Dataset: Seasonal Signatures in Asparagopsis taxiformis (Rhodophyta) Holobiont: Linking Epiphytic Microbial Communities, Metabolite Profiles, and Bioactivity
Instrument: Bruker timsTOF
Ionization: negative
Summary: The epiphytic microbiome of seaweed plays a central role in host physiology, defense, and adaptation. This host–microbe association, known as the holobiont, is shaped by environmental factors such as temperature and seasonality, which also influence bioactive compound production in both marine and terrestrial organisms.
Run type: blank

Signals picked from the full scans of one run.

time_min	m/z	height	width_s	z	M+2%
12.25	347.8865	6.9e3	23	-	-
12.25	384.8764	3.4e3	30	-	-
12.25	416.8989	2.7e3	28	-	-
12.25	522.8060	2.1e3	28	-	-
12.25	665.7798	2.0e3	19	-	-
12.27	367.8825	6.7e3	23	-	-
12.27	824.7243	3.9e3	25	-	-
12.27	117.9285	3.9e3	44	-	-
12.27	546.8245	3.2e3	27	-	-
12.27	579.8116	2.6e3	22	-	-
12.27	375.8703	2.2e3	29	-	-
12.29	228.9318	2.2e4	47	-	-
12.29	144.9754	2.0e4	45	-	-
12.29	370.8726	3.3e3	54	-	-
12.29	417.8619	2.7e3	32	-	-
12.29	540.8210	2.3e3	30	-	-
12.29	373.8857	2.3e3	27	-	-
12.30	188.9393	2.8e4	47	-	-
12.30	100.9857	1.6e4	50	-	-
12.30	440.8603	1.2e4	30	-	-
12.30	376.9067	3.1e3	41	-	-
12.30	408.8552	2.3e3	31	-	-
12.30	580.8121	2.1e3	31	-	-
12.30	474.8479	2.0e3	36	-	-
12.32	206.9499	1.5e4	51	-	-
12.32	140.9781	4.2e3	48	-	-
12.32	368.8843	2.2e3	42	-	-
12.34	434.8555	3.7e3	40	-	-
12.34	114.9347	2.3e3	42	-	-
12.37	116.9284	2.9e4	66	-	-
12.39	310.9349	2.5e3	58	-	-
12.41	436.8430	2.9e3	34	-	-
12.41	195.9058	2.5e3	69	-	-
12.42	162.9600	4.2e3	57	-	-
12.44	194.9058	1.3e4	76	-	-
12.44	330.8795	2.1e3	89	-	-
12.48	270.9424	2.3e3	121	-	-
12.54	272.8833	2.8e3	71	-	-
12.58	264.9083	3.7e3	91	-	-
12.60	158.9438	2.2e3	65	-	-
12.65	224.9157	3.2e3	83	-	-
13.57	400.8675	1.1e4	33	-	-
13.63	440.8598	4.3e3	33	-	-
13.63	350.8699	3.4e3	37	-	-
13.63	506.8316	2.3e3	36	-	-
13.63	434.8534	2.2e3	34	-	-
13.68	144.9647	3.8e3	14	-	-
13.70	299.0440	5.1e3	14	-	-
13.72	239.0774	5.8e4	11	1	8
13.72	261.0593	1.4e4	12	1	-
13.72	301.0516	6.7e3	12	-	-
13.72	407.0158	3.9e3	11	-	-
13.72	341.0443	3.3e3	12	-	-
13.72	512.9800	3.0e3	12	-	-
13.72	343.0623	2.5e3	10	-	-
13.74	221.0669	1.2e4	11	1	-
13.74	321.0804	2.5e3	11	-	-
13.74	472.9872	2.3e3	11	-	-
13.74	447.0078	2.2e3	11	-	-
13.76	293.1755	6.9e4	7	1	-
13.76	236.1051	1.8e4	7	-	-
13.76	221.1541	1.0e4	7	-	-
13.76	220.1464	5.2e3	6	-	-
13.76	315.1572	4.5e3	6	-	-
13.76	355.1497	2.5e3	5	-	-
13.82	204.9130	3.8e3	40	-	-
13.87	244.9057	3.1e3	45	-	-
13.87	237.0985	2.4e3	12	-	-
13.89	352.8620	3.4e3	30	-	-
13.91	246.8980	3.8e3	31	-	-
13.91	209.1548	3.0e3	5	-	-
13.92	277.1838	8.7e3	6	-	-
13.92	544.9660	5.4e3	5	-	-
13.92	286.8905	3.2e3	31	-	-
13.92	480.9699	2.1e3	4	-	-
13.94	235.1213	1.5e4	5	1	-
13.94	221.1544	1.1e4	5	-	-
13.94	292.1916	6.6e3	5	-	-
13.94	328.1683	5.4e3	6	-	-
13.94	330.1655	2.2e3	4	-	-
13.96	265.1480	3.2e3	4	-	-
13.98	206.1546	3.3e3	4	-	-
13.98	594.9623	2.2e3	4	-	-
14.00	291.1996	6.0e3	7	-	-
14.03	311.1684	5.6e3	6	-	-
14.08	305.2149	3.4e3	7	-	-
14.12	325.1841	8.8e3	7	1	20
14.15	443.1409	4.6e3	26	1	-
14.17	339.1997	1.7e4	7	1	-
14.19	274.1811	2.9e3	4	-	-
14.21	337.2054	4.0e3	6	-	-
14.21	359.2618	2.6e3	19	-	-
14.22	357.2461	2.0e3	43	-	-
14.24	473.2814	5.7e3	7	-	-
14.24	311.1169	2.1e3	18	-	-
14.26	381.2314	3.6e3	4	-	-
14.30	199.1701	4.2e3	7	-	-
14.32	339.2356	2.6e3	40	-	-
14.34	365.1637	2.7e4	12	1	14
14.34	429.2463	3.5e3	48	-	-
14.36	419.1509	2.1e4	8	1	49
14.36	383.1743	4.0e3	12	-	-
14.38	307.1954	3.4e3	35	-	-
14.38	535.3525	2.1e3	44	-	-
14.40	408.2669	1.2e4	40	-	-
14.40	343.2670	3.0e3	37	-	-
14.42	533.3508	8.4e3	40	-	-
14.42	534.4080	6.0e3	30	-	-
14.42	680.5489	4.8e3	34	-	-
14.42	465.2232	3.4e3	38	-	-
14.43	305.1971	3.1e4	37	1	-
14.43	329.2878	2.2e4	49	1	-
14.43	312.2905	2.3e3	29	-	-
14.45	473.3844	2.7e4	33	1	14
14.45	446.2406	4.5e3	30	-	-
14.45	687.5772	4.4e3	24	1	-
14.45	718.3134	4.4e3	31	-	-
14.45	588.3405	4.2e3	30	-	-
14.45	672.2919	3.5e3	33	-	-
14.45	468.2880	3.3e3	33	-	-
14.47	407.2648	3.6e4	41	-	-
14.47	389.3086	2.0e4	35	1	-
14.47	533.4053	1.3e4	33	-	-
14.47	467.2291	3.8e3	38	-	-
14.47	375.2928	3.4e3	33	-	-
14.48	509.3609	3.2e4	33	1	45
14.48	677.5483	2.3e4	34	-	-
14.48	701.5924	9.1e3	31	1	-
14.48	519.3895	6.9e3	26	1	16
14.48	641.5717	6.8e3	37	1	-
14.48	409.2642	4.3e3	36	-	-
14.48	453.2698	3.1e3	29	-	-
14.50	467.2857	8.0e3	35	-	-
14.50	213.1856	2.7e3	7	-	-
14.52	443.2413	3.3e4	31	-	-
14.52	679.5472	1.2e4	31	-	-
14.52	587.3383	8.7e3	29	-	-
14.52	589.3360	4.7e3	29	1	-
14.52	551.3618	2.7e3	39	-	-
14.52	449.2934	2.6e3	30	-	-
14.52	521.2190	2.3e3	33	-	-
14.52	535.4067	2.1e3	34	-	-
14.54	255.2328	6.1e3	40	-	-
14.54	447.2364	2.4e3	30	-	-
14.55	678.5510	1.1e4	33	-	-
14.55	534.3529	3.9e3	38	-	-
14.57	525.2100	3.2e3	26	-	-
14.57	703.5954	2.4e3	28	-	-
14.59	445.2386	1.5e4	31	-	-
14.60	236.9158	1.3e4	22	-	-
14.60	444.2436	9.9e3	33	-	-
14.62	471.2227	2.0e3	23	-	-
14.64	205.1596	4.7e4	7	1	-
14.64	237.9153	2.4e3	17	-	-
14.64	239.2014	2.2e3	7	-	-
14.68	527.2046	2.3e3	31	-	-
14.70	238.9118	5.0e3	22	-	-
14.70	178.9448	2.0e3	18	-	-
14.75	227.2015	2.2e4	8	1	-
